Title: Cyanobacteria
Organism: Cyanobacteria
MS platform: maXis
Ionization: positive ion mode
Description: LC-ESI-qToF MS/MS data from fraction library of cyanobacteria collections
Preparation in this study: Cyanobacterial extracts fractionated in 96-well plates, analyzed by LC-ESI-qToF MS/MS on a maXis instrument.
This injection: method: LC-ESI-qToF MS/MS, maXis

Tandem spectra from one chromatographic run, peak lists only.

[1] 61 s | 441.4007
439.328 454
439.235 563
438.796 745
438.238 672
412.171 763
406.217 618
371.237 872
371.157 690
355.239 672
315.163 599
311.293 672
301.161 672
294.944 745
292.951 690
280.057 708
226.955 672
209.942 817
185.891 672
184.889 618
177.118 781
172.068 999

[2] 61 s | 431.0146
429.431 53
429.319 99
429.244 32
429.177 34
428.722 44
428.396 45
428.277 37
428.228 52
401.942 46
397.237 41
365.178 44
362.925 98
320.864 41
312.294 40
310.237 42
303.063 47
297.238 59
294.939 77
283.158 51
252.870 45
227.952 127
226.950 999
226.918 45
161.063 43
158.963 180
156.968 47
90.976 84

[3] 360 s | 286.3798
284.293 999
281.935 984
269.010 833
268.297 605
268.116 742
267.000 560
264.949 651
252.225 802
239.211 621
226.185 666
225.103 893
220.927 666
177.941 787
165.058 590
158.964 621
144.102 681
110.029 681
98.100 696

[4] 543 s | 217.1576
204.760 699
164.116 859
163.113 999

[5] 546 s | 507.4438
505.503 754
492.550 528
470.330 716
465.299 962
464.206 791
459.221 679
438.239 999
437.225 716
381.213 810
338.376 810
310.339 754
306.903 791
296.984 773
286.313 716
256.261 829
227.113 848
199.102 848
135.082 905

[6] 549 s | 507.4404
505.815 480
505.290 578
504.326 382
497.326 519
492.535 333
482.249 382
465.251 382
456.163 343
448.344 636
438.856 343
438.235 402
432.522 392
402.810 362
401.174 352
381.119 372
379.214 352
374.887 460
372.895 421
350.867 480
276.150 489
258.283 568
254.283 999
242.288 509
210.095 470

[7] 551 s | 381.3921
379.388 888
379.212 666
379.190 587
353.881 571
337.844 999
336.828 603
315.102 555
300.918 793
243.941 618
226.954 603

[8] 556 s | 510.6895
509.166 222
508.572 999
508.293 567
507.810 567
507.327 678
494.555 234
492.954 228
492.543 339
489.818 253
468.276 228
467.505 253
449.795 308
445.851 253
445.263 339
445.230 308
441.300 271
427.179 247
416.797 259
382.778 234
374.789 240
288.914 278
283.317 278
262.779 290
258.273 247
255.282 240
254.282 222
226.951 407
200.952 296

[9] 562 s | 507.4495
505.543 367
505.386 999
505.337 558
492.565 529
482.211 514
473.325 631
451.996 544
439.161 558
437.241 573
421.260 529
381.190 793
369.912 514
352.383 573
338.377 544
288.920 587
282.321 764
254.284 793
177.014 661
135.081 749
111.115 646
99.117 734

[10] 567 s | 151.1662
136.136 218
135.104 999
134.124 162
134.094 344
132.078 150
120.079 125
119.072 154
118.968 170
104.050 182

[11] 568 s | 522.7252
520.485 440
519.330 618
500.151 571
490.806 476
485.789 595
455.245 488
437.215 452
430.909 416
427.011 559
418.795 547
405.950 440
389.040 440
388.850 999
386.177 452
385.235 428
371.224 523
318.874 511
271.314 476
270.311 464
265.988 654
264.935 607
209.040 452
185.885 452
184.892 464
177.112 547
173.158 654
162.914 595
121.081 654

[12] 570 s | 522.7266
521.185 689
520.316 586
485.294 930
475.448 758
465.530 879
464.509 999
458.865 706
455.284 655
441.808 844
392.380 775
389.983 741
389.859 724
382.296 827
337.139 603
318.868 706
308.885 758
263.205 792
116.085 689

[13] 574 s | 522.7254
518.849 811
477.908 660
456.840 679
449.129 660
388.844 509
385.147 716
382.834 961
361.105 792
340.778 999
333.224 792
320.863 716
317.137 735
270.313 811
255.252 698
249.905 679
235.135 660
205.920 716
184.889 773

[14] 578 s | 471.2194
469.379 223
469.290 402
468.796 309
451.359 223
441.262 320
431.164 212
402.233 217
380.856 190
329.180 206
311.132 282
288.038 190
287.041 168
266.971 309
265.962 375
200.951 244
197.981 190
173.130 293
172.114 999
133.979 195
133.821 261
128.142 217
118.046 217
116.054 386
112.862 228
111.115 234
49.055 212

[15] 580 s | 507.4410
505.118 480
504.922 451
504.401 470
493.562 480
492.549 842
460.237 500
450.298 549
444.755 431
438.020 509
400.985 402
390.850 392
336.823 607
331.238 470
325.814 431
323.204 500
318.805 470
291.805 460
286.328 460
286.305 392
284.829 451
283.333 382
282.315 999
268.302 529
258.278 960
254.279 676
218.066 392
203.123 431
144.078 558

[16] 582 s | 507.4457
505.424 479
505.299 267
504.834 356
504.508 274
501.264 260
492.547 773
449.797 294
441.259 274
438.230 376
437.235 369
433.738 356
372.981 280
338.788 267
325.365 287
310.350 274
306.907 342
287.309 267
286.305 294
284.121 260
282.318 664
265.157 322
258.275 280
257.783 294
254.280 999
254.151 363
203.044 376
140.145 390
133.081 260

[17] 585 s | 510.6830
508.571 796
508.539 525
508.339 635
508.308 406
507.305 999
507.199 364
505.202 457
502.362 406
494.229 491
493.551 449
492.921 389
492.551 432
470.489 483
441.306 364
434.208 389
406.942 364
337.855 432
312.043 373
304.966 483
283.316 770
282.317 906
272.285 373
266.894 423
262.105 432
255.288 720
254.282 686
226.249 406
120.129 364

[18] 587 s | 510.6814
509.088 256
508.319 363
507.330 731
507.299 464
507.204 279
493.550 416
492.552 832
473.117 238
471.357 244
436.534 232
402.311 250
352.393 226
324.019 285
294.113 238
289.998 339
286.309 482
282.311 517
268.310 232
258.284 339
255.287 363
254.282 999
238.917 250
226.956 256
216.903 238
211.151 291
172.114 274
158.961 238
129.987 262

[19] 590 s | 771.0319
769.489 210
769.089 214
767.507 267
730.910 166
702.871 243
640.443 194
637.897 170
635.883 154
566.897 376
552.956 166
500.805 158
499.897 295
498.905 473
488.894 255
468.806 154
452.290 154
447.134 166
439.175 158
430.915 530
362.926 364
339.161 158
326.079 182
229.862 174
226.950 999
220.937 158
217.085 251
158.960 319
129.985 202

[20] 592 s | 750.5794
747.621 46
746.852 35
746.479 35
712.378 267
711.463 52
711.378 568
711.036 35
710.752 34
710.505 41
710.382 478
709.378 999
695.355 68
693.546 50
693.350 60
686.443 35
684.445 60
655.310 47
595.862 40
583.253 36
581.894 39
512.877 35
498.901 34
487.193 45
328.917 35
270.988 41
255.163 37
226.951 95
177.113 43

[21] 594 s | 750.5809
748.406 47
713.431 55
713.377 108
712.384 397
711.380 470
710.383 510
710.188 45
709.380 999
708.572 42
696.365 61
695.413 45
695.343 52
693.552 60
693.341 61
684.459 60
655.314 73
645.377 43
631.426 42
616.936 50
568.566 47
521.225 42
497.396 43
389.290 56
388.855 56
375.945 43
288.927 60
226.134 52
158.994 45

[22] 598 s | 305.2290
303.142 999
303.103 819
262.896 448
253.117 512
233.980 525
185.119 551

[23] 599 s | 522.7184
520.325 353
519.853 414
489.334 454
477.287 383
465.511 393
456.835 373
456.267 363
455.341 474
388.853 999
385.882 514
345.899 363
334.104 393
333.221 454
330.231 504
320.853 383
311.286 404
288.913 514
271.328 565
265.143 424
238.835 484
216.927 363

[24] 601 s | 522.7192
521.173 780
520.288 500
519.824 487
504.295 512
490.328 683
485.814 463
472.906 463
465.283 451
461.324 439
450.990 500
446.316 512
440.150 524
439.891 487
436.489 622
396.027 475
371.148 585
320.867 561
318.861 475
306.878 548
271.318 475
270.299 561
252.871 634
249.077 512
209.037 524
204.981 463
188.100 646
184.887 999
158.958 548

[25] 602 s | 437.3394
435.322 692
434.768 999
434.224 672
395.286 903
372.170 634
371.121 826
369.195 807
369.161 711
368.992 826
320.865 576
297.240 730
265.956 768
253.873 807
242.945 826
226.947 922
221.196 865
195.125 922
185.890 884
184.953 922
173.081 749
132.987 730
129.982 960

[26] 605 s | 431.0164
429.355 51
429.315 75
429.164 97
428.300 59
428.272 65
416.267 47
415.253 97
397.227 50
374.259 57
371.248 52
365.102 41
363.923 50
363.172 45
362.923 106
348.163 52
348.133 54
320.860 111
311.300 61
294.933 45
265.168 62
230.961 62
228.953 60
227.959 56
226.951 999
184.891 45
158.962 190
149.031 51

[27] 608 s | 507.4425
505.146 235
504.827 235
493.555 372
492.549 612
467.806 240
459.281 240
444.314 264
437.232 284
435.239 230
407.196 240
308.200 225
287.312 191
286.306 401
282.315 999
282.017 201
256.260 201
254.283 509
243.280 186
238.921 220
232.097 235
227.140 274
226.952 269
220.948 225
214.119 206
188.073 201
167.090 220
156.082 215
155.071 255

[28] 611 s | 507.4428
505.327 248
504.832 199
493.554 195
492.554 884
474.826 248
467.789 186
459.211 345
445.326 186
442.287 181
441.258 199
437.237 199
370.180 177
335.849 177
321.753 190
315.941 203
311.202 181
310.351 438
294.284 190
283.316 323
282.352 208
282.316 999
258.276 535
255.287 354
254.281 973
240.266 195
230.115 177
226.981 181
226.948 252

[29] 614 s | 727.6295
707.453 478
695.962 467
695.396 565
685.433 445
661.552 923
660.833 554
657.345 532
642.422 445
641.363 434
595.337 434
524.833 641
484.105 402
477.157 510
460.894 380
458.936 597
457.862 413
449.522 380
435.226 380
430.916 467
320.865 391
309.169 488
302.924 413
294.995 500
252.876 467
227.958 391
226.950 999
186.086 402
158.966 619

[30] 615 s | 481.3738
479.217 478
479.149 500
478.797 586
478.505 413
478.280 456
465.519 500
464.550 424
455.192 489
442.309 369
441.294 999
441.187 456
414.216 413
412.910 424
394.947 424
343.225 434
317.254 424
301.917 467
213.003 380

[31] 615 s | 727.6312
724.495 733
723.745 411
720.890 500
686.504 400
686.439 755
685.449 733
662.548 433
660.792 444
659.397 477
592.825 722
551.005 422
536.825 500
524.841 422
517.899 455
510.846 577
408.000 610
320.860 444
274.965 477
263.199 400
259.965 533
256.961 522
252.871 477
226.949 999
185.891 489
184.886 400
165.105 422
158.969 466
133.086 489

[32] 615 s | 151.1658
136.108 320
135.103 999
134.095 382
122.097 98
122.085 88
120.081 103
110.019 78
108.072 94
106.070 115

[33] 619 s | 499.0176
497.488 68
497.323 84
497.289 66
497.244 90
496.836 82
496.543 134
478.544 95
464.241 73
458.962 82
457.263 79
455.299 84
428.281 75
393.210 91
362.968 112
362.922 234
338.194 64
333.108 75
320.868 152
294.942 141
268.321 73
252.876 64
230.925 97
227.951 91
226.952 999
208.138 86
184.893 170
158.961 207
147.063 73

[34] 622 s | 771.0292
767.944 179
767.666 188
767.532 242
734.645 188
702.959 202
702.464 193
634.877 309
566.883 282
499.899 246
498.979 273
498.899 640
496.205 220
492.789 242
431.911 255
430.910 435
365.118 233
364.880 179
362.921 345
353.167 229
324.205 179
311.201 269
277.922 206
265.959 233
245.947 175
238.936 175
226.949 999
226.912 197
158.964 345

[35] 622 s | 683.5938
681.564 557
681.417 771
668.820 657
661.788 585
660.795 657
652.388 813
613.338 914
572.665 557
531.255 543
499.868 785
442.855 571
440.154 543
431.055 671
388.856 642
381.309 685
362.933 728
354.200 600
353.219 543
330.881 799
320.864 971
294.932 999
274.137 685
238.908 742
226.951 785
197.996 557
189.018 571
175.034 600
158.965 728

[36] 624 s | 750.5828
747.847 23
713.389 48
712.383 190
711.380 536
710.383 408
709.378 999
695.351 26
693.347 66
653.321 35
226.948 35

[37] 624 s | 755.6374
753.512 42
714.380 91
713.384 238
712.381 545
711.951 46
711.379 999
710.383 276
709.380 60
696.353 66
695.353 81
655.317 103
645.233 39
580.270 43
468.821 50
461.988 40
432.110 39
426.215 45
388.210 52
362.927 55
345.976 44
337.198 41
317.044 50
316.056 43
282.833 53
265.965 40
265.165 39
226.951 65
154.965 39

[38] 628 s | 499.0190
497.430 53
496.556 72
496.425 53
495.582 53
485.358 55
484.482 56
466.490 55
457.276 62
432.760 63
388.855 75
375.092 53
363.955 62
362.925 142
333.127 53
320.865 79
317.112 55
289.173 57
268.295 80
226.950 999
222.136 55
184.886 60
159.968 72
158.961 253
129.989 66
121.960 52
120.158 68
120.078 55
110.069 52

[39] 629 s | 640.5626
638.354 580
637.494 580
637.393 612
623.510 629
604.416 741
575.350 999
571.316 629
569.309 967
555.304 580
553.301 773
530.871 838
527.009 773
517.130 612
511.269 870
504.936 580
445.956 564
393.892 644
379.033 629
345.145 790
311.929 758
300.961 644
295.046 580
283.276 661
257.156 629
231.064 999
227.972 934
227.125 596
226.949 805

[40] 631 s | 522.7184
520.316 919
519.365 613
518.338 772
481.255 733
457.938 679
456.842 719
455.319 586
453.229 466
435.160 559
417.239 999
414.273 559
411.842 639
395.149 533
394.884 519
388.916 546
388.846 986
357.153 546
317.906 493
309.246 559
306.908 573
282.315 466
270.317 533
252.885 613
251.126 653
239.152 772
215.090 466
184.888 772
173.076 559

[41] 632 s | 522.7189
521.169 752
520.395 516
520.324 483
519.232 595
506.472 539
506.305 471
504.314 516
499.278 595
486.248 483
485.265 483
481.364 494
464.535 708
456.817 494
456.182 494
446.674 528
417.735 471
395.200 550
389.038 471
388.847 999
345.015 561
327.215 460
317.900 483
311.289 471
270.311 685
204.912 539
184.886 662
158.966 539
129.985 528

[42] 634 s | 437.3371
435.297 676
395.122 573
367.211 514
366.278 749
364.190 720
347.166 558
343.262 588
321.858 397
320.870 999
304.975 661
298.972 647
273.071 617
254.870 514
184.886 617
176.124 661
166.014 647
135.082 735

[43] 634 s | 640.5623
638.535 517
638.299 470
638.083 693
637.413 587
632.951 470
619.730 635
605.371 482
585.306 494
573.343 729
570.312 787
569.318 999
557.278 505
506.561 529
482.785 587
463.204 552
441.296 552
432.934 564
403.139 494
375.196 494
369.847 517
365.041 482
311.295 752
295.183 517
283.269 470
280.896 635
226.947 881
200.950 470
175.035 658

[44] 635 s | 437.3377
435.310 530
435.259 802
435.220 651
431.325 772
421.350 711
339.142 560
320.866 999
315.159 575
275.031 530
231.091 605
184.887 621
163.071 560

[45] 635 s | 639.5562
637.361 377
636.439 336
591.285 328
573.848 385
570.315 500
569.313 999
553.292 598
513.259 311
504.940 418
367.917 320
363.932 385
349.022 426
339.292 369
339.014 393
305.113 311
300.954 303
285.275 287
285.003 287
283.264 295
280.933 369
271.177 377
265.966 393
227.953 295
226.950 549
216.092 344
203.145 434
178.014 320
129.988 442

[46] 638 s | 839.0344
772.484 81
771.475 76
770.851 108
709.381 70
704.908 80
703.871 70
702.865 178
634.880 123
605.899 83
567.895 123
566.889 219
543.150 118
498.894 83
449.383 86
430.908 106
427.873 91
427.277 85
420.881 75
420.799 76
363.939 86
362.927 124
295.959 70
294.941 81
283.265 70
268.002 66
226.952 999
195.032 86
158.964 194

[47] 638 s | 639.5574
637.806 573
637.364 479
637.324 586
637.208 479
636.429 906
593.479 533
569.299 439
529.840 772
519.844 640
505.755 586
502.886 573
447.912 520
436.884 479
434.932 533
419.217 652
402.936 466
399.214 573
344.982 586
333.188 506
327.927 626
295.193 520
283.260 720
255.242 506
242.924 520
233.071 533
226.953 999
158.961 866
155.072 560

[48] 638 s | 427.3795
425.353 125
425.264 62
425.217 52
422.396 78
385.225 88
378.321 100
342.916 100
340.356 70
312.864 84
309.278 70
306.189 82
294.948 133
226.952 999
221.917 78
221.147 80
174.080 88
158.962 80
141.017 90

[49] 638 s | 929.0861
927.518 47
861.545 46
757.719 43
728.788 60
672.816 53
664.373 55
540.894 76
512.561 132
511.564 324
510.561 999
509.300 49
457.075 59
456.834 53
455.800 44
447.962 42
441.297 62
431.912 42
420.889 53
362.928 42
320.869 52
310.286 52
243.939 47
226.948 132
215.047 48
200.950 46
193.008 59
129.983 50
125.091 53

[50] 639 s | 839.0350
832.785 67
770.858 95
702.854 164
681.394 70
635.842 65
634.870 186
631.850 65
566.892 205
498.900 89
478.470 68
472.915 89
434.791 91
430.915 192
428.276 64
401.937 67
362.925 234
357.248 83
296.997 79
294.934 113
276.938 76
270.984 64
226.949 999
185.113 79
184.007 98
160.967 76
159.969 78
158.968 148
147.998 76

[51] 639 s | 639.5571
598.380 453
579.289 488
570.330 535
569.317 802
553.343 546
553.295 627
472.327 511
444.864 453
442.295 476
441.300 523
437.200 604
430.908 453
376.824 523
363.937 593
362.927 476
345.178 604
317.123 558
294.936 604
252.870 523
250.909 535
236.987 453
227.959 523
226.953 999
221.114 535
200.953 441
158.963 430
111.036 465
107.967 604
